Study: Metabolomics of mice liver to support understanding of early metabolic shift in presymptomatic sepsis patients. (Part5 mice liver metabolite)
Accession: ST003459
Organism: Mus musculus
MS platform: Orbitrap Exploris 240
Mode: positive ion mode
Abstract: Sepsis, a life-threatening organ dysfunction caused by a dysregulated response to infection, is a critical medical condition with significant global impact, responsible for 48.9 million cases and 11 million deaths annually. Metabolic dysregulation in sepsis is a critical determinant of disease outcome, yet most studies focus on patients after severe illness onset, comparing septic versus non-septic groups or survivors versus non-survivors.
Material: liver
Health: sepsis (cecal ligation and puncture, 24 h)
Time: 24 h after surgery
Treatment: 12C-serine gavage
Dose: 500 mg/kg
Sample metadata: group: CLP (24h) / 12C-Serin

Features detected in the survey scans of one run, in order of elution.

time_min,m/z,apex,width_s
6.16,552.711,1.3e6,3
6.16,253.152,1.1e6,3
6.16,552.912,9.9e5,3
6.16,677.390,9.4e5,3
6.16,552.511,9.2e5,3
6.16,387.296,7.6e5,3
6.16,920.180,7.0e5,3
6.16,227.079,6.4e5,3
6.16,199.058,6.0e5,6
6.16,553.112,5.7e5,3
6.16,352.187,5.2e5,3
6.16,644.336,5.1e5,3
6.16,508.544,5.1e5,3
6.16,364.215,4.7e5,3
6.16,146.060,4.5e5,3
6.16,696.383,4.3e5,3
6.16,336.232,4.2e5,3
6.16,628.359,3.9e5,3
6.16,283.129,3.9e5,3
6.16,400.201,3.5e5,3
6.16,405.217,3.4e5,3
6.16,508.795,3.3e5,3
6.16,704.117,2.9e5,3
6.16,262.119,2.8e5,4
6.16,374.169,2.6e5,3
6.16,72.081,2.4e5,3
6.16,130.086,2.3e5,5
6.16,515.748,2.3e5,3
6.16,704.367,2.2e5,3
6.16,553.312,2.1e5,3
6.16,417.235,2.1e5,2
6.16,696.634,1.9e5,3
6.16,695.882,1.8e5,3
6.16,646.664,1.7e5,3
6.16,282.170,1.7e5,3
6.16,251.137,1.7e5,4
6.16,331.198,1.4e5,3
6.17,368.229,1.0e6,3
6.17,465.798,9.4e5,3
6.17,328.732,7.3e5,3
6.17,302.219,6.8e5,3
6.17,554.797,6.4e5,2
6.17,392.904,5.9e5,3
6.17,370.200,2.8e5,3
6.17,588.852,2.8e5,3
6.17,400.880,2.3e5,3
6.17,698.420,2.2e5,4
6.17,201.123,1.6e5,3
6.17,179.128,1.4e5,3
6.18,247.165,1.5e6,3
6.18,117.055,1.2e6,5
6.18,415.748,1.2e6,3
6.18,532.061,7.1e5,3
6.18,144.065,6.0e5,3
6.18,592.017,4.6e5,3
6.18,712.396,4.5e5,3
6.18,312.153,3.8e5,4
6.18,434.256,3.8e5,3
6.18,214.051,3.6e5,3
6.18,444.515,3.0e5,3
6.18,444.265,2.8e5,3
6.18,712.145,2.7e5,3
6.18,715.405,2.5e5,3
6.18,563.623,2.0e5,3
6.18,726.050,1.9e5,4
6.18,150.058,1.9e5,3
6.18,594.350,1.3e5,4
6.20,166.086,1.0e6,3
6.20,274.176,9.0e5,3
6.20,439.267,8.4e5,2
6.20,192.069,6.8e5,3
6.20,259.105,6.7e5,4
6.20,296.158,6.1e5,3
6.20,374.872,5.0e5,3
6.20,185.128,4.6e5,3
6.20,453.930,4.4e5,3
6.20,527.805,4.0e5,3
6.20,635.692,4.0e5,3
6.20,209.138,3.6e5,3
6.20,551.294,3.4e5,3
6.20,561.805,3.0e5,2
6.20,345.213,2.6e5,3
6.20,680.392,2.0e5,3
6.20,621.324,1.7e5,3
6.20,611.314,1.4e5,5
6.21,594.846,1.0e6,3
6.21,649.347,6.3e5,4
6.21,289.116,5.4e5,4
6.21,410.720,4.8e5,3
6.21,579.799,3.1e5,3
6.21,779.135,2.8e5,3
6.21,523.324,2.7e5,3
6.21,797.701,2.3e5,3
6.21,605.839,2.3e5,3
6.22,456.282,1.3e6,3
6.22,599.391,8.5e5,3
6.22,300.700,5.8e5,3
6.22,593.345,5.3e5,3
6.22,569.312,4.7e5,3
6.22,265.122,4.2e5,3
6.22,638.162,3.7e5,3
6.22,478.264,2.7e5,3
6.22,462.890,2.2e5,3
6.22,797.451,2.0e5,3
6.22,637.962,1.9e5,3
6.22,243.134,1.8e5,3
6.22,638.560,1.4e5,3
6.23,535.064,1.5e6,3
6.23,509.794,1.4e6,3
6.23,246.170,1.3e6,3
6.23,616.856,1.2e6,3
6.23,712.749,1.1e6,3
6.23,472.325,6.3e5,3
6.23,411.573,6.2e5,3
6.23,549.986,5.2e5,3
6.23,408.740,5.0e5,3
6.23,588.073,4.3e5,4
6.23,535.565,4.0e5,3
6.23,135.102,3.7e5,3
6.23,607.676,3.1e5,3
6.23,520.785,2.8e5,3
6.23,335.218,2.7e5,3
6.23,316.176,2.6e5,3
6.23,374.238,2.4e5,4
6.23,428.252,2.2e5,4
6.23,73.065,2.0e5,3
6.23,357.212,1.7e5,7
6.23,621.766,1.4e5,3
6.24,647.398,8.5e5,3
6.24,346.137,6.3e5,3
6.24,415.261,5.7e5,3
6.24,491.250,5.5e5,3
6.24,390.735,4.0e5,3
6.24,459.265,3.8e5,2
6.24,310.137,2.9e5,3
6.24,587.822,2.8e5,3
6.24,635.368,2.7e5,3
6.24,609.829,2.6e5,3
6.24,406.201,1.9e5,3
6.24,485.269,1.8e5,3
6.24,764.390,1.8e5,3
6.25,529.651,1.4e6,3
6.25,548.481,1.2e6,3
6.25,548.648,9.6e5,3
6.25,821.967,8.8e5,3
6.25,658.577,8.3e5,3
6.25,324.156,8.0e5,3
6.25,548.315,5.9e5,3
6.25,442.790,5.3e5,3
6.25,343.198,4.8e5,3
6.25,380.229,4.6e5,3
6.25,793.972,3.6e5,3
6.25,288.155,3.6e5,3
6.25,290.171,3.0e5,10
6.25,668.759,2.7e5,2
6.25,669.161,2.3e5,3
6.25,332.182,2.1e5,6
6.25,662.173,2.1e5,3
6.25,609.371,1.4e5,3
6.25,662.773,1.4e5,3
6.25,576.828,1.3e5,4
6.26,261.127,1.3e6,3
6.26,372.187,7.1e5,3
6.26,296.158,5.1e5,3
6.26,239.137,5.0e5,3
6.26,332.218,4.5e5,3
6.26,715.365,4.1e5,3
6.26,662.373,3.4e5,3
6.26,185.128,3.3e5,3
6.26,548.983,3.2e5,3
6.26,314.207,3.0e5,3
6.26,662.573,2.3e5,3
6.26,668.959,2.1e5,3
6.26,561.315,2.1e5,3
6.26,730.376,1.3e5,7
6.27,508.272,1.5e6,3
6.27,516.727,1.3e6,3
6.27,354.706,1.0e6,3
6.27,581.337,9.4e5,3
6.27,485.640,7.3e5,3
6.27,708.405,5.0e5,3
6.27,761.905,4.3e5,3
6.27,637.356,3.6e5,3
6.27,530.293,3.5e5,3
6.27,387.894,3.5e5,3
6.27,409.172,3.1e5,3
6.27,419.244,3.0e5,3
6.27,297.144,2.6e5,3
6.27,431.252,1.2e5,3
6.28,281.113,1.2e6,3
6.28,147.076,7.8e5,5
6.28,320.128,6.3e5,3
6.28,209.138,4.1e5,3
6.28,342.110,3.9e5,3
6.28,536.810,3.0e5,3
6.28,634.343,2.3e5,3
6.30,215.139,8.5e5,3
6.30,329.218,8.0e5,3
6.30,581.988,4.8e5,3
6.30,689.025,4.2e5,3
